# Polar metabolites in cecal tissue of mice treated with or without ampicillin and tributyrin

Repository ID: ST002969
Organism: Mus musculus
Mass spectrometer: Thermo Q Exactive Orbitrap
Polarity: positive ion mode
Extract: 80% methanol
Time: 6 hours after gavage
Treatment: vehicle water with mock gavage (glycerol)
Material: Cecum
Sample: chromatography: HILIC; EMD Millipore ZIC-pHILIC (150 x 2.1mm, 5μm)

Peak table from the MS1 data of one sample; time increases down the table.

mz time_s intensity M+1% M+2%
144.065 713 1.9e5 - -
194.117 713 1.8e5 - -
120.065 713 1.7e5 - -
260.113 713 1.5e5 - -
114.055 713 1.1e5 - -
253.122 713 1.1e5 - -
236.113 713 9.4e4 - -
84.044 713 9.2e4 - -
226.180 713 8.2e4 - -
295.140 713 7.8e4 - -
260.074 713 7.5e4 - -
232.040 713 7.0e4 - -
110.071 713 6.9e4 - -
276.048 713 6.6e4 - -
159.113 713 6.3e4 - -
156.065 715 7.1e5 - -
144.982 715 4.9e5 - -
223.075 715 1.5e5 - -
198.087 715 1.3e5 - -
188.128 715 1.3e5 - -
150.112 715 1.3e5 - -
95.060 715 1.1e5 - -
241.155 715 1.0e5 - -
240.142 715 6.5e4 - -
198.076 716 4.8e5 - -
205.004 716 3.9e5 - -
74.096 716 3.9e5 - -
190.118 716 1.6e5 - -
188.139 716 1.3e5 - -
151.096 716 1.1e5 - -
182.045 716 1.1e5 - -
220.082 716 7.0e4 - -
262.111 716 7.0e4 - -
338.341 716 6.4e4 - -
245.149 718 6.9e5 13 -
255.134 718 4.1e5 13 -
129.066 718 3.1e5 - -
224.113 718 2.5e5 - -
189.030 718 2.5e5 - -
246.127 718 1.8e5 25 -
203.103 718 1.5e5 - -
269.149 718 1.5e5 - -
244.191 718 1.0e5 - -
359.203 718 9.9e4 - -
283.105 718 9.8e4 - -
231.145 718 8.5e4 - -
150.058 718 8.5e4 - -
270.112 718 7.8e4 - -
115.069 718 7.0e4 - -
158.092 718 6.8e4 - -
227.114 718 6.5e4 - -
139.119 718 6.5e4 - -
219.134 718 6.3e4 - -
267.132 718 6.3e4 - -
156.102 720 1.1e5 - -
216.098 720 9.9e4 - -
158.117 720 9.1e4 - -
257.161 720 9.0e4 - -
235.080 720 7.8e4 - -
244.129 722 7.3e4 - -
234.097 722 6.6e4 - -
212.139 724 5.7e5 11 -
87.044 724 4.2e5 - -
254.161 724 1.8e5 - -
131.081 724 1.4e5 - -
315.158 724 1.2e5 - -
335.145 724 1.1e5 - -
214.119 724 7.6e4 - -
136.076 726 6.8e5 - -
172.133 726 4.2e5 10 -
201.087 726 3.6e5 - -
276.196 726 3.2e5 - -
202.107 726 2.7e5 - -
218.113 726 2.5e5 - -
297.144 726 2.0e5 - -
205.068 726 1.9e5 - -
252.048 726 1.9e5 - -
174.085 726 1.8e5 - -
186.076 726 1.8e5 - -
251.054 726 1.8e5 - -
218.223 726 1.4e5 - -
139.098 726 1.4e5 - -
145.099 726 1.2e5 - -
277.089 726 1.1e5 - -
206.139 726 1.0e5 - -
243.134 726 9.3e4 - -
276.155 726 9.0e4 - -
209.069 726 7.4e4 - -
96.044 726 7.2e4 - -
155.118 726 7.1e4 - -
256.165 726 6.9e4 - -
422.105 726 6.9e4 - -
105.068 726 6.4e4 - -
147.044 726 6.4e4 - -
244.118 726 6.4e4 - -
463.133 727 1.6e5 19 6
447.159 727 1.1e5 17 3
161.092 728 5.7e5 - -
265.131 728 3.9e5 12 33
230.113 728 3.2e5 - -
260.124 728 2.9e5 12 -
281.106 728 2.2e5 - -
274.187 728 2.0e5 - -
278.613 728 1.8e5 - -
176.092 728 1.6e5 - -
231.134 728 1.5e5 - -
191.105 728 1.4e5 - -
123.044 728 1.2e5 - -
226.045 728 1.1e5 - -
236.073 728 7.9e4 - -
144.048 728 7.8e4 - -
208.083 728 7.4e4 - -
270.181 728 7.2e4 - -
259.069 728 6.8e4 - -
246.134 728 6.8e4 - -
269.090 728 6.5e4 - -
172.119 730 4.5e5 - -
102.091 730 4.5e5 - -
102.128 730 3.5e5 - -
319.151 730 2.4e5 20 -
117.102 730 2.4e5 - -
125.071 730 2.0e5 - -
293.063 730 1.5e5 - -
246.145 730 1.5e5 - -
193.097 730 1.3e5 - -
254.113 730 1.2e5 - -
282.050 730 6.6e4 - -
556.219 730 1.8e5 21 4
244.094 732 6.9e5 - -
213.123 732 4.5e5 - -
112.087 732 3.5e5 - -
130.086 732 3.4e5 - -
138.068 732 2.3e5 - -
102.102 732 1.6e5 - -
121.076 732 6.4e4 - -
225.123 732 6.3e4 - -
101.617 734 1.2e5 - -
116.107 734 1.2e5 - -
76.039 734 1.0e5 - -
117.138 734 9.7e4 - -
173.128 734 8.0e4 - -
115.086 734 7.5e4 - -
159.149 734 6.5e4 - -
168.065 736 6.5e5 11 -
284.197 736 4.2e5 15 -
167.081 736 1.1e5 - -
128.953 736 7.9e4 - -
133.097 736 7.8e4 - -
300.165 736 7.0e4 - -
176.128 738 4.0e5 9 -
272.113 738 1.5e5 - -
257.153 738 1.2e5 - -
201.123 738 1.1e5 - -
339.264 738 7.4e4 - -
58.065 740 4.0e5 - -
246.108 740 1.8e5 - -
301.151 740 8.5e4 - -
362.159 740 7.4e4 - -
136.097 742 6.9e4 - -
239.150 744 1.5e5 - -
157.061 746 3.6e5 - -
289.139 746 3.1e5 17 -
132.065 746 2.2e5 - -
283.165 746 1.8e5 - -
178.099 746 1.2e5 - -
144.927 746 1.1e5 - -
215.139 746 8.6e4 - -
351.203 746 6.6e4 - -
161.073 746 6.5e4 - -
838.165 746 1.7e5 33 12
388.190 748 6.1e5 18 -
213.063 748 3.5e5 - -
163.133 748 2.3e5 - -
204.098 748 1.7e5 - -
102.055 748 1.3e5 - -
210.080 748 1.0e5 - -
205.118 748 9.7e4 - -
78.956 748 9.2e4 - -
129.102 748 8.7e4 - -
256.129 748 8.4e4 - -
158.081 748 8.0e4 - -
197.089 750 2.4e5 - -
190.082 750 1.9e5 - -
112.076 750 1.6e5 - -
158.045 750 1.4e5 - -
133.061 750 1.0e5 - -
250.128 750 9.3e4 - -
184.090 750 8.2e4 - -
194.048 750 7.8e4 - -
121.105 750 7.0e4 - -
194.102 752 6.1e5 11 -
268.104 752 4.2e5 - -
189.123 752 3.4e5 - -
228.086 752 3.2e5 - -
175.071 752 2.5e5 - -
156.077 752 1.3e5 - -
210.076 752 1.1e5 - -
173.056 752 1.1e5 - -
290.123 752 9.5e4 - -
263.124 752 7.5e4 - -
